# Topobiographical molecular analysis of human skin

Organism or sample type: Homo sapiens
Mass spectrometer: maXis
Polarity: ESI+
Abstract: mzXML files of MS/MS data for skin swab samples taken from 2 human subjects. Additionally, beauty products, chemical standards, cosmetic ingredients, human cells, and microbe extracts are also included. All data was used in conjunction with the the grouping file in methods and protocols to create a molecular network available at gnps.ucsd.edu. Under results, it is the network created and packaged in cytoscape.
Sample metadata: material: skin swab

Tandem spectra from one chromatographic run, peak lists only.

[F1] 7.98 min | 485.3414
strong (>30%): 405.356 195.121
medium (5-30%): 406.358 177.114 141.110 133.087 196.128 361.337 241.073
weak (<5%): 129.986 151.094 299.286 175.110 317.303 432.813 438.344 95.091 113.965 134.997 147.081 182.087 321.313

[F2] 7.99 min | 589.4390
strong (>30%): 221.136 510.434 177.109 199.125 493.413 530.281 533.332 315.223 587.084 251.279 496.972 233.038 507.277 155.128 271.159 268.217 581.087 297.317 302.170 314.278 192.068 333.788

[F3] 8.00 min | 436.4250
strong (>30%): 419.372 195.121
medium (5-30%): 420.375 133.086 313.311 177.112 178.116 225.264

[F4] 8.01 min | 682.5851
strong (>30%): 665.524 666.526 577.472
medium (5-30%): 383.348 133.084 339.328 365.140 679.441 177.106 529.286 337.106 369.267 353.215 415.253 603.436 604.456 131.071 265.162 327.202 400.208 180.189 205.003

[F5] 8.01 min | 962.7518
strong (>30%): 311.294
medium (5-30%): 312.298 529.278 313.297 227.199 507.298 427.331 309.276 867.586 399.366 133.088 177.110 377.214 530.288
weak (<5%): 239.086 289.238 311.212 946.678 312.360 481.366 945.676 353.219

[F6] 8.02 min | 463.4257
strong (>30%): 133.086 239.149 419.372 177.112
medium (5-30%): 313.307 269.279 195.121 221.138 141.164 178.117 420.373 151.096 155.177 127.150 314.315 240.153 375.351 169.085 125.136 195.045 405.277 109.063

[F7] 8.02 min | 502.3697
strong (>30%): 405.357
medium (5-30%): 406.362 133.085 422.385 195.122

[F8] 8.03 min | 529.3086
strong (>30%): 142.935 239.148 509.432 450.419 141.115 155.168 200.142 97.100 229.049 146.109 414.359 421.390 527.358 211.146 356.793 449.376 215.166 277.177 491.375 492.184 495.381 263.230

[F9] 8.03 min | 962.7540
strong (>30%): 311.294
medium (5-30%): 312.296 173.151 529.280 530.287 959.704 157.125 301.217 313.301 591.432 712.220 853.591 960.582 367.306 929.057 298.913 466.350 135.048 199.206 452.361 347.281 457.322

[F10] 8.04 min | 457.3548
strong (>30%): 175.019 455.192 427.356 149.019 275.277 133.091 153.092 177.107 189.090 243.164 439.347 91.056 328.153 345.261 423.327 455.361 437.339

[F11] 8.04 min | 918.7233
strong (>30%): 311.293 789.990 677.975 321.928
medium (5-30%): 453.947 312.296 565.962 675.986 433.941 657.967 247.934 319.932 451.956 454.939 545.960 791.000 678.967 175.988 342.921 563.965 523.947 431.945

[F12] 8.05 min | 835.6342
strong (>30%): 133.086 221.138 397.332 117.092 831.533 177.110 146.089 155.094 833.556 166.092 188.104 219.118 505.357 801.613 814.975 174.156 191.171 377.805 421.234 525.237 624.718 201.977

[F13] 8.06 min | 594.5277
strong (>30%): 577.467
medium (5-30%): 578.472 177.111 133.083 579.473 327.199 541.236 95.085 339.323 383.355 221.139 111.116 489.410 471.362 329.205 592.388
weak (<5%): 200.128 277.280 283.171 328.202 515.394 268.042

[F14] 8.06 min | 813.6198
strong (>30%): 133.086 177.112
medium (5-30%): 117.090 311.293 397.328 333.184 365.143 810.414 811.530 199.122 808.127 111.089 95.050 228.201 416.270 111.116 134.085 155.101 328.340 764.501 327.197 398.333

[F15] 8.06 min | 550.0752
strong (>30%): 471.362 548.394 544.366 542.712 472.368 544.704
medium (5-30%): 543.050 133.084 102.067 543.384 467.417 177.111 221.136 468.421 537.030 289.167 199.091 539.518 377.217 543.716 168.107 473.375

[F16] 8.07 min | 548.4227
strong (>30%): 471.363 466.411 449.384
medium (5-30%): 133.084 544.370 543.050 467.414 542.720 472.367 544.704 546.367 242.172 543.399 545.042 533.440 545.378 543.712 451.382 144.083 187.154 129.988 546.833

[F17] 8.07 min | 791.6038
strong (>30%): 133.085 177.111 459.320
medium (5-30%): 124.081 377.220 692.511 188.099 221.140 691.511 117.091 341.347 771.452 131.068 573.313 460.326 146.095 134.095 786.035 141.165 144.075 243.155 499.361

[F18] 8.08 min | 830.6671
strong (>30%): 311.294 312.296
medium (5-30%): 813.590 814.598 735.520 397.333
weak (<5%): 573.302 730.569 736.525 233.080 827.046 265.160 101.058 133.087 228.156 421.256 441.266

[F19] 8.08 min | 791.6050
strong (>30%): 133.085 459.322 117.089 177.110
medium (5-30%): 691.493 460.323 124.080 788.531 155.098 773.433 312.302 438.356 789.500 102.064 164.104 471.330 243.152 277.240 789.545 761.031 789.622 144.075

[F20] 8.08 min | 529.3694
strong (>30%): 449.383 239.146 450.385
medium (5-30%): 527.398 309.192 527.442 327.284 497.383 133.086 299.288 405.360 174.135 451.400 513.353 177.115 178.114 507.532 385.226 446.326 495.387 221.133 256.274

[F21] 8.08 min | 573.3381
strong (>30%): 494.440 142.938 405.297 571.403 449.390 495.451
medium (5-30%): 453.352 469.349 133.084 493.417 169.101 556.463 157.011 341.301 287.155 441.275 529.510 536.989 553.333 229.142 426.347 541.411

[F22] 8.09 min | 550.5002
strong (>30%): 471.365 533.442 472.368
medium (5-30%): 534.443 450.389 283.174 449.385 467.416 177.113 451.386 535.446
weak (<5%): 466.413 133.086 221.136

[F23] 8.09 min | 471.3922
strong (>30%): 117.089 469.368 233.178 212.170 181.127 213.222 281.243 367.287 426.353 468.335 175.130 277.147 285.074 450.401 122.101 153.033 187.146 349.258 119.092 403.365 408.299 425.333

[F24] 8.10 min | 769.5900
strong (>30%): 133.086
medium (5-30%): 177.112 144.075 311.298 124.084 131.069 188.100 375.201 166.089 265.168 117.091 421.244 437.349 670.550 221.135 443.286 486.348 714.796 739.024 219.123 691.479 437.233

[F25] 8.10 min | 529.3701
strong (>30%): 449.383 450.388
medium (5-30%): 239.148 299.292 177.110 133.086 451.394 195.121 355.795 109.101 489.264 133.104 135.092 197.135 214.152 221.136 124.991 255.267 327.271 367.325
weak (<5%): 131.069 207.920

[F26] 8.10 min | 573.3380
strong (>30%): 494.442 495.451
medium (5-30%): 469.353 449.377 133.084 571.394 493.412 361.271 570.041 128.062 142.940 245.922 415.246 315.149 375.293 436.780 450.384 536.999 139.072 283.174 473.197 95.050

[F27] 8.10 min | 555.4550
strong (>30%): 472.372 471.365
medium (5-30%): 473.371 535.462 552.500 177.116 325.310 314.712 510.973 511.301 553.684 134.091 213.086 299.956 553.448 207.089 282.201 288.177 331.228 384.738 507.335 507.366

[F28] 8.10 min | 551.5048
strong (>30%): 471.366 533.442
medium (5-30%): 472.368 534.444 133.085 283.175
weak (<5%): 451.390 450.385 473.376

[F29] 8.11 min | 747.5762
strong (>30%): 133.086 177.112 745.531 746.048
medium (5-30%): 647.464 311.295 117.091 743.568 188.101 102.069 124.084 97.102 272.192 312.298 131.068 134.091 330.243 745.468 231.196 648.467 744.571 253.287

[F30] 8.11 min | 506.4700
strong (>30%): 489.414 490.417
medium (5-30%): 239.149 133.086 491.424 339.320 177.111 254.144 151.097 383.352 265.166 449.784
weak (<5%): 232.135 256.156 233.126 298.673 280.157 486.396 504.313 139.150 249.254 274.180

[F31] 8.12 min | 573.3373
strong (>30%): 494.444 142.937
medium (5-30%): 449.321 469.348 495.440 493.424 405.285 528.406 151.039 363.073 529.016 173.017 180.112 205.146 227.201 450.402 537.988 430.396 503.294 571.741 195.097 237.067

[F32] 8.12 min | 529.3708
strong (>30%): 449.382 239.147 450.386
medium (5-30%): 177.112 527.374 195.125 343.319 299.296 151.094 340.171 529.368 133.083 125.140 165.086 141.113 221.154 231.196 109.065 243.090 124.987 192.060 235.088

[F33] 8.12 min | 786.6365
strong (>30%): 311.296 691.486 312.298
medium (5-30%): 686.542 692.497 783.568 714.780 175.139 219.124 133.102 135.117 161.133 737.031 447.225 205.807 305.133 345.350 349.270 456.298 752.935 784.056 109.101

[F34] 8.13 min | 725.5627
strong (>30%): 133.086 177.112 717.016 221.140
medium (5-30%): 124.082 166.085 337.105 117.090 723.498 102.067 717.511 723.324 155.097 722.340 718.004 199.121 311.299 113.133 719.490 499.362 175.095 421.237

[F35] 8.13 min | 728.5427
strong (>30%): 725.521 726.023 726.524
medium (5-30%): 727.030 133.085 177.114
weak (<5%): 717.494 221.138

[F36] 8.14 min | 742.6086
strong (>30%): 311.294 312.302 173.154
medium (5-30%): 647.466 233.170 739.477 648.477 726.542 269.719 738.965 560.501 231.197 723.576 115.111 177.112 337.101 725.540 739.534 405.321 573.310 740.021 521.405

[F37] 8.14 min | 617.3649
strong (>30%): 497.377 538.465 513.366 142.935 469.366
medium (5-30%): 537.360 243.120 265.108 327.210 453.364 608.447 199.996 289.221 361.270 461.861 221.077 517.415 361.057 425.330 135.115 144.068 223.172

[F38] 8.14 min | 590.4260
strong (>30%): 510.437 493.411 511.434
medium (5-30%): 494.414 515.388 577.473 495.406 283.176 383.333 177.136 299.294 587.451 227.205 305.060 309.185 483.306 187.160 257.204 443.319
weak (<5%): 399.328 442.813 537.408

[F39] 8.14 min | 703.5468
strong (>30%): 133.086 177.111 365.134 700.545 694.992 311.293
medium (5-30%): 117.088 604.444 699.551 483.365 603.447 227.126 102.066 312.301 696.001 697.961 513.374 377.215 617.328 701.464 701.485 365.183

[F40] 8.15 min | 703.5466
strong (>30%): 133.086 365.135 177.111 695.494
medium (5-30%): 312.301 102.068 694.995 700.540 155.101 221.139 695.997 617.331 699.538 311.293 124.082 178.115 144.076 377.215 604.465 697.970 603.439 127.149

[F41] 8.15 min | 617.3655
strong (>30%): 538.467 142.937 497.376 221.077
medium (5-30%): 537.432 498.387 539.483 493.344 451.321 513.371 538.383 317.246 469.339 564.005 239.093 493.415 201.111 615.489 204.153 292.214 351.891 387.328

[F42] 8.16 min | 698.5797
strong (>30%): 311.295
medium (5-30%): 312.299 177.108 695.497 603.438 694.999 309.182 617.328 568.857 681.516 109.101 337.107 473.138 474.140 649.421 696.017 243.155 694.431 286.708 604.445 660.973 134.089

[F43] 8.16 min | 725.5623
strong (>30%): 722.324 133.086 365.139 177.107 188.108 337.099 723.332 723.453 717.521 724.011 117.088 366.143 531.362 166.089 423.348
medium (5-30%): 125.101 209.180 322.212 141.172 197.113 209.117 618.947

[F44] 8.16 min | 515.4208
strong (>30%): 495.413 177.090 214.129 513.378 377.191 401.343 261.996 419.381 513.281 105.042 477.308 155.180 249.989 465.360 325.228 390.272 505.350 139.108 220.135 246.939 247.011 341.302

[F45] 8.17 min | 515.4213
strong (>30%): 177.092 513.372 397.267 495.409 147.122 340.307 121.044 456.328 472.216 271.703 374.724 283.174 179.100 321.163 356.287 235.961 355.249 377.188 391.207 497.384 214.108

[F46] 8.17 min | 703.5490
strong (>30%): 133.086 365.136 603.444 604.443 221.135 697.977 617.336 618.332
medium (5-30%): 117.092 699.969 701.483 177.109 421.231 700.470 366.141 97.101 164.110 423.970 633.895 696.974 116.081 265.161

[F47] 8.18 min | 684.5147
strong (>30%): 681.997 681.494 682.499
medium (5-30%): 683.003 133.086 177.111 672.982 603.445
weak (<5%): 638.959

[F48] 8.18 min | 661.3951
strong (>30%): 659.477 541.408 651.470
medium (5-30%): 650.975 542.409 177.111 221.140 341.341 239.084 653.942 133.086 653.443 254.149 582.490 524.833 232.128 313.272 652.482 525.338 651.968 221.074 543.438

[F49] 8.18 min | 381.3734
strong (>30%): 379.318 159.119 131.084 302.298 241.197 273.256 145.101 135.113 157.101 125.089 173.138 117.070 147.117 121.104 138.134 199.156 230.194 242.199 286.257 349.307
medium (5-30%): 366.388 125.058

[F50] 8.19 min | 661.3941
strong (>30%): 659.481 650.966 651.471 541.408 653.448 177.113 133.086
medium (5-30%): 653.950 651.971 243.151 221.136 542.408 341.343 265.164 652.475 276.156 525.329 239.087 117.092 199.122 296.190 298.171

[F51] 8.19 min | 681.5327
strong (>30%): 603.441 365.138 133.086 177.112 672.975 337.106 599.500 598.484 559.420 678.333 89.060 679.324
medium (5-30%): 102.067 582.488 560.427 604.447 673.479 515.390 221.137 366.139 135.099 125.134

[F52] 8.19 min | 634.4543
strong (>30%): 554.462 555.466
medium (5-30%): 537.436 559.417 629.457 538.439 628.960 556.463 594.450 299.293 631.424 310.316
weak (<5%): 425.830 255.218 176.100 221.136 400.825 232.122 595.355 179.129 327.200

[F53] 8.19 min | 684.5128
strong (>30%): 681.495 681.998
medium (5-30%): 682.497 603.443 559.417 682.996 133.086 560.417 672.978 604.447 177.111 144.073 221.138 483.368 134.091
weak (<5%): 515.389 639.370 638.465

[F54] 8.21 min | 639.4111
strong (>30%): 559.418 560.421
medium (5-30%): 637.467 628.955 561.424 629.455 133.086
weak (<5%): 177.112 515.391

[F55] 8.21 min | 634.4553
strong (>30%): 554.462 555.465
medium (5-30%): 537.436 559.415 628.957 629.457 133.086 556.468 177.110 502.814 538.441 355.793 221.136

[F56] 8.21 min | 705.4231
strong (>30%): 585.432 586.441
medium (5-30%): 605.444 604.450 625.430 497.379 603.448 703.460 142.937 587.443 625.514 425.318 515.396 617.333 602.436 365.139 542.412 239.079 663.482 287.145 601.408 193.047

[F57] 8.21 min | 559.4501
strong (>30%): 525.382 315.179 455.336 227.132 526.377 500.366 141.114 511.333 511.837 177.110 557.392 411.306 507.886 134.059 161.133 185.903 479.293 509.361 186.864 199.159 275.142 304.241

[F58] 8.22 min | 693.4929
strong (>30%): 691.439
medium (5-30%): 559.417 655.466 643.416 690.470 417.247 416.233 412.270 484.373 654.466 505.349 211.096 227.124 253.193 265.104 307.192 350.270 380.174 447.179 588.892 228.129 429.304

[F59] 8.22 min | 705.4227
strong (>30%): 585.434 586.438
medium (5-30%): 239.088 604.450 605.451 587.438 142.937 309.128 405.300 283.114 601.422 603.438 240.090 626.518 625.436 249.222
weak (<5%): 287.148 365.137

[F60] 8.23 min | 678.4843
strong (>30%): 598.490 603.446 599.492
medium (5-30%): 581.461 582.491 600.496
weak (<5%): 583.490

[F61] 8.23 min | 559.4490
strong (>30%): 509.354 133.087 155.111 464.352 135.081 281.247 241.107 520.500 211.218 287.142 366.754 445.273 223.133 411.362 511.327 304.984 500.853 501.342 524.399 285.235 539.432 556.471

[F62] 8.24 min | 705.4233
strong (>30%): 585.434 586.436
medium (5-30%): 239.086 605.451 604.448 283.114 265.100 601.431 365.136 587.435 541.407 195.060 309.125 405.292 626.515
weak (<5%): 243.120 249.220 409.324 142.939 425.321 310.132 603.442

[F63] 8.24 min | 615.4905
strong (>30%): 606.941 133.086 607.442 537.433
medium (5-30%): 177.112 607.948 609.436 221.140 608.445 102.068 538.438 124.081 144.076 612.481 377.209 111.117 609.919 239.138 372.103 419.224 113.062 337.110
